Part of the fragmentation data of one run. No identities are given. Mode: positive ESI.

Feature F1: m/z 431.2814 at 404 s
peak_mz | RelativeIntensity
---: | ---:
89.057 | 4
133.085 | 3
428.270 | 7
428.774 | 10
429.320 | 100
431.281 | 72

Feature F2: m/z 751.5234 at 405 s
peak_mz | RelativeIntensity
---: | ---:
751.523 | 100

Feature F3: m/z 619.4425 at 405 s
peak_mz | RelativeIntensity
---: | ---:
477.994 | 1
540.011 | 2
619.443 | 100

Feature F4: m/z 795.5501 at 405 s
peak_mz | RelativeIntensity
---: | ---:
795.550 | 100

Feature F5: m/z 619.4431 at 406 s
peak_mz | RelativeIntensity
---: | ---:
477.991 | 1
540.010 | 1
619.443 | 100

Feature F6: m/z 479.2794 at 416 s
peak_mz | RelativeIntensity
---: | ---:
89.058 | 3
109.003 | 3
133.086 | 3
136.999 | 40
145.003 | 3
147.019 | 6
172.999 | 7
175.016 | 4
177.112 | 2
191.009 | 14
193.061 | 4
200.994 | 11
219.005 | 100
220.010 | 10
237.015 | 9
275.068 | 6
293.077 | 7
349.142 | 7
359.183 | 4
476.312 | 3
477.322 | 12

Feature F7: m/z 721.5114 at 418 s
peak_mz | RelativeIntensity
---: | ---:
355.286 | 1
663.477 | 1
719.455 | 1
721.512 | 100

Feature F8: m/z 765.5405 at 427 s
peak_mz | RelativeIntensity
---: | ---:
337.107 | 1
451.272 | 3
763.474 | 1
765.540 | 100

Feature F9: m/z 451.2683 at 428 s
peak_mz | RelativeIntensity
---: | ---:
81.068 | 1
95.085 | 3
109.098 | 2
119.085 | 2
125.096 | 3
133.100 | 3
135.116 | 3
163.146 | 3
175.108 | 2
189.118 | 2
189.163 | 14
191.103 | 3
203.177 | 2
207.173 | 24
215.142 | 7
229.158 | 27
230.161 | 1
231.174 | 4
233.151 | 11
234.161 | 2
243.176 | 4
247.169 | 12
395.203 | 9
396.207 | 2
419.332 | 2
437.346 | 14
449.282 | 3
451.268 | 100

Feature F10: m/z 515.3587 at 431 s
peak_mz | RelativeIntensity
---: | ---:
123.077 | 2
236.961 | 2
261.108 | 2
425.324 | 2
443.330 | 2
457.355 | 2
473.311 | 2
512.346 | 5
513.373 | 5
515.356 | 100

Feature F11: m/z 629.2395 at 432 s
peak_mz | RelativeIntensity
---: | ---:
89.060 | 1
105.031 | 2
133.084 | 1
163.073 | 1
177.111 | 1
189.016 | 1
261.110 | 37
262.113 | 6
287.093 | 3
385.168 | 2
409.127 | 25
410.130 | 7
443.364 | 1
497.276 | 1
507.203 | 9
508.205 | 3
626.014 | 1
626.330 | 2
626.428 | 1
626.673 | 1
627.407 | 3
629.241 | 100

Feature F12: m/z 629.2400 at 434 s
peak_mz | RelativeIntensity
---: | ---:
105.032 | 1
133.086 | 1
171.004 | 1
189.014 | 3
243.100 | 1
261.110 | 32
262.113 | 5
287.091 | 3
317.168 | 1
325.207 | 1
327.117 | 1
385.157 | 2
386.173 | 1
409.128 | 29
410.131 | 7
411.139 | 1
449.158 | 1
465.161 | 1
507.201 | 12
508.204 | 4
513.281 | 1
549.315 | 1
559.289 | 1
626.011 | 1
626.362 | 1
627.384 | 2
627.439 | 1
629.239 | 100

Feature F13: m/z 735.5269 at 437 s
peak_mz | RelativeIntensity
---: | ---:
209.083 | 1
337.107 | 1
615.419 | 1
616.430 | 1
617.438 | 1
732.444 | 1
732.505 | 2
733.458 | 2
733.502 | 2
735.529 | 100

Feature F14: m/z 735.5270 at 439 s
peak_mz | RelativeIntensity
---: | ---:
531.267 | 1
732.484 | 2
733.454 | 2
733.495 | 3
735.529 | 100

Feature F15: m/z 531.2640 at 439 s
peak_mz | RelativeIntensity
---: | ---:
233.112 | 2
261.147 | 2
264.049 | 1
293.208 | 1
319.109 | 12
375.174 | 22
376.178 | 7
431.234 | 5
488.303 | 2
495.350 | 2
529.376 | 18
531.264 | 100

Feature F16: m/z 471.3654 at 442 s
peak_mz | RelativeIntensity
---: | ---:
121.100 | 1
135.113 | 1
143.069 | 1
157.104 | 1
161.095 | 1
163.154 | 1
165.128 | 1
173.128 | 1
175.146 | 1
191.175 | 1
229.156 | 1
239.142 | 1
339.266 | 1
367.305 | 1
383.292 | 1
383.331 | 8
384.336 | 4
407.335 | 1
425.344 | 6
426.350 | 2
427.347 | 1
435.330 | 2
436.340 | 1
453.337 | 24
454.343 | 6
455.339 | 2
469.330 | 2
471.369 | 100

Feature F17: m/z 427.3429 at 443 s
peak_mz | RelativeIntensity
---: | ---:
93.067 | 2
107.084 | 1
121.099 | 1
125.095 | 4
133.099 | 2
147.115 | 2
149.095 | 1
151.075 | 13
159.115 | 2
161.059 | 2
169.085 | 1
179.068 | 8
197.079 | 6
207.065 | 3
225.074 | 11
367.340 | 1
425.304 | 2
427.341 | 100

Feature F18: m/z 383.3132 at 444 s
peak_mz | RelativeIntensity
---: | ---:
111.036 | 9
127.030 | 6
129.047 | 15
293.177 | 5
363.322 | 6
365.305 | 5
381.334 | 41
383.314 | 100

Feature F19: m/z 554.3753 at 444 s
peak_mz | RelativeIntensity
---: | ---:
89.060 | 2
177.112 | 1
493.337 | 1
510.287 | 4
511.288 | 2
551.367 | 2
552.323 | 2
552.396 | 2
554.376 | 100

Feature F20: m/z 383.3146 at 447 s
peak_mz | RelativeIntensity
---: | ---:
111.036 | 6
129.047 | 7
145.045 | 2
363.321 | 4
381.330 | 13
383.313 | 100

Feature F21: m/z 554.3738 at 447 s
peak_mz | RelativeIntensity
---: | ---:
123.117 | 3
510.280 | 2
551.388 | 11
552.393 | 6
554.374 | 100

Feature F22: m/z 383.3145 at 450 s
peak_mz | RelativeIntensity
---: | ---:
81.067 | 3
111.035 | 4
127.028 | 4
129.047 | 9
363.325 | 3
365.314 | 2
381.332 | 21
383.314 | 100

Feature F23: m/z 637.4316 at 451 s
peak_mz | RelativeIntensity
---: | ---:
487.369 | 2
505.337 | 2
634.423 | 5
634.465 | 5
635.425 | 5
637.434 | 100

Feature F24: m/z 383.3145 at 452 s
peak_mz | RelativeIntensity
---: | ---:
111.035 | 5
112.038 | 4
129.045 | 5
363.318 | 7
381.329 | 29
383.314 | 100

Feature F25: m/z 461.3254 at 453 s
peak_mz | RelativeIntensity
---: | ---:
109.099 | 2
121.099 | 2
133.101 | 2
149.136 | 2
163.143 | 2
191.176 | 2
285.217 | 2
293.136 | 2
343.225 | 4
383.318 | 2
422.356 | 2
440.363 | 2
458.356 | 19
459.354 | 4
461.325 | 100

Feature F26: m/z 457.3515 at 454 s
peak_mz | RelativeIntensity
---: | ---:
95.082 | 3
96.086 | 3
121.098 | 4
123.116 | 3
133.100 | 5
135.081 | 5
147.116 | 3
161.129 | 5
175.146 | 6
187.149 | 10
193.159 | 14
215.140 | 7
219.174 | 3
249.186 | 3
283.203 | 3
284.210 | 3
293.141 | 3
367.301 | 3
403.336 | 8
421.347 | 55
422.352 | 16
423.357 | 6
437.345 | 8
438.348 | 8
439.359 | 23
440.361 | 9
455.353 | 60
457.352 | 100

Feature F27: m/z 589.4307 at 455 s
peak_mz | RelativeIntensity
---: | ---:
157.098 | 3
393.350 | 9
394.358 | 3
395.206 | 5
411.366 | 8
531.231 | 2
558.011 | 3
586.383 | 3
587.303 | 5
587.413 | 12
589.430 | 100

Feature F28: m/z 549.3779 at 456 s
peak_mz | RelativeIntensity
---: | ---:
215.092 | 1
493.242 | 2
546.408 | 32
547.366 | 15
547.407 | 13
549.378 | 100

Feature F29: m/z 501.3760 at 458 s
peak_mz | RelativeIntensity
---: | ---:
97.098 | 2
499.286 | 1
499.360 | 2
501.377 | 100

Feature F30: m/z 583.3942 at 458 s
peak_mz | RelativeIntensity
---: | ---:
523.336 | 2
558.028 | 2
580.379 | 2
581.312 | 2
581.372 | 4
583.395 | 100

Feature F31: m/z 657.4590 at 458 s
peak_mz | RelativeIntensity
---: | ---:
149.057 | 2
337.105 | 3
449.306 | 2
560.393 | 2
654.443 | 4
655.443 | 15
657.458 | 100

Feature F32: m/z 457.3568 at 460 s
peak_mz | RelativeIntensity
---: | ---:
95.083 | 6
111.079 | 2
121.064 | 2
121.100 | 3
124.116 | 2
145.100 | 4
147.115 | 6
149.134 | 3
159.117 | 3
161.132 | 2
163.147 | 2
165.127 | 3
173.131 | 2
175.149 | 2
189.161 | 3
203.141 | 2
215.144 | 2
215.179 | 3
229.166 | 3
231.175 | 2
287.239 | 4
301.253 | 2
411.321 | 3
421.351 | 5
439.319 | 3
440.373 | 3
455.350 | 2
457.360 | 100

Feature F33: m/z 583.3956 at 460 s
peak_mz | RelativeIntensity
---: | ---:
217.118 | 1
581.408 | 4
583.395 | 100

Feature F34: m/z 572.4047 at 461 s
peak_mz | RelativeIntensity
---: | ---:
117.089 | 13
157.099 | 7
389.251 | 14
447.295 | 11
454.324 | 6
505.331 | 15
506.333 | 6
545.366 | 5
569.404 | 100
570.412 | 64

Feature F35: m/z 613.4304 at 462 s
peak_mz | RelativeIntensity
---: | ---:
394.357 | 2
395.361 | 2
412.362 | 2
553.267 | 2
583.403 | 2
610.348 | 5
610.415 | 4
611.351 | 5
611.413 | 10
613.430 | 100

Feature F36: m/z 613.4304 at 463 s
peak_mz | RelativeIntensity
---: | ---:
128.950 | 2
187.150 | 2
394.358 | 5
412.364 | 5
561.253 | 2
610.351 | 6
611.342 | 2
611.414 | 12
613.430 | 100

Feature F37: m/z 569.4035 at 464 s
peak_mz | RelativeIntensity
---: | ---:
175.133 | 2
331.209 | 2
371.247 | 2
505.335 | 2
506.338 | 2
567.316 | 4
567.381 | 11
569.406 | 100

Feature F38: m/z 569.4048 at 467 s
peak_mz | RelativeIntensity
---: | ---:
115.075 | 6
119.082 | 3
455.345 | 3
566.386 | 3
567.269 | 3
567.389 | 20
569.406 | 100

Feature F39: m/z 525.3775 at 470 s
peak_mz | RelativeIntensity
---: | ---:
341.306 | 8
491.316 | 5
522.600 | 6
523.362 | 23
525.379 | 100

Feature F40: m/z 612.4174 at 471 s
peak_mz | RelativeIntensity
---: | ---:
283.259 | 3
315.099 | 3
317.178 | 3
609.344 | 36
609.412 | 7
610.345 | 15
610.435 | 5
612.415 | 100

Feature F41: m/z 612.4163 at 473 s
peak_mz | RelativeIntensity
---: | ---:
259.034 | 2
269.135 | 2
283.265 | 9
284.262 | 3
315.096 | 4
317.171 | 2
331.085 | 1
609.339 | 10
609.404 | 3
610.342 | 9
610.406 | 3
612.416 | 100

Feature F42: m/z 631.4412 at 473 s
peak_mz | RelativeIntensity
---: | ---:
334.171 | 1
337.098 | 1
628.409 | 2
628.446 | 2
629.412 | 3
629.459 | 4
631.443 | 100

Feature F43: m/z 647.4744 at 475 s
peak_mz | RelativeIntensity
---: | ---:
301.213 | 3
337.103 | 13
353.201 | 4
505.297 | 6
612.418 | 4
644.472 | 3
645.424 | 7
647.474 | 100

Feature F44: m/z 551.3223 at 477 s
peak_mz | RelativeIntensity
---: | ---:
295.193 | 2
313.203 | 1
331.214 | 1
393.191 | 1
419.160 | 1
421.185 | 2
449.253 | 11
450.255 | 3
451.270 | 4
452.272 | 2
477.245 | 9
478.250 | 3
479.254 | 1
493.240 | 1
495.259 | 4
496.257 | 1
507.341 | 1
548.373 | 1
549.304 | 6
549.374 | 2
551.320 | 100

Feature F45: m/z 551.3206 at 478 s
peak_mz | RelativeIntensity
---: | ---:
295.196 | 1
393.189 | 1
395.206 | 1
421.185 | 2
449.253 | 11
450.256 | 2
451.265 | 4
452.271 | 1
477.247 | 10
478.251 | 3
479.251 | 1
493.241 | 1
495.259 | 5
496.260 | 2
519.305 | 1
549.308 | 3
549.378 | 1
551.320 | 100

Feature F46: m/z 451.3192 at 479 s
peak_mz | RelativeIntensity
---: | ---:
283.265 | 5
407.329 | 10
408.337 | 5
433.310 | 6
437.342 | 6
449.287 | 8
451.320 | 100

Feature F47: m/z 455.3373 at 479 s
peak_mz | RelativeIntensity
---: | ---:
133.098 | 2
137.129 | 3
149.130 | 2
159.116 | 2
163.113 | 3
167.107 | 2
173.132 | 3
177.053 | 3
177.161 | 2
189.162 | 3
213.162 | 3
217.159 | 3
224.061 | 2
235.162 | 2
299.201 | 3
419.333 | 3
437.337 | 8
438.338 | 6
452.320 | 3
453.338 | 6
455.333 | 100

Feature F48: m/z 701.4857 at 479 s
peak_mz | RelativeIntensity
---: | ---:
349.186 | 1
699.422 | 2
701.485 | 100

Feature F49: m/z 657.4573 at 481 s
peak_mz | RelativeIntensity
---: | ---:
227.127 | 1
611.931 | 1
655.431 | 2
655.930 | 1
657.458 | 100

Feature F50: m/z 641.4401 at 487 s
peak_mz | RelativeIntensity
---: | ---:
283.265 | 2
305.156 | 2
545.341 | 2
546.332 | 1
638.429 | 2
639.408 | 2
641.438 | 100

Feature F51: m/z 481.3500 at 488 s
peak_mz | RelativeIntensity
---: | ---:
227.123 | 6
479.323 | 8
479.379 | 5
481.351 | 100

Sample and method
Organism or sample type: Homo sapiens
MS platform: maXis
Sample: clinical group: pregnant; method: C18 RP-UHPLC, positive, Bruker maXis Impact; material: rectal swab; treatment: before probiotic supplement
Dataset: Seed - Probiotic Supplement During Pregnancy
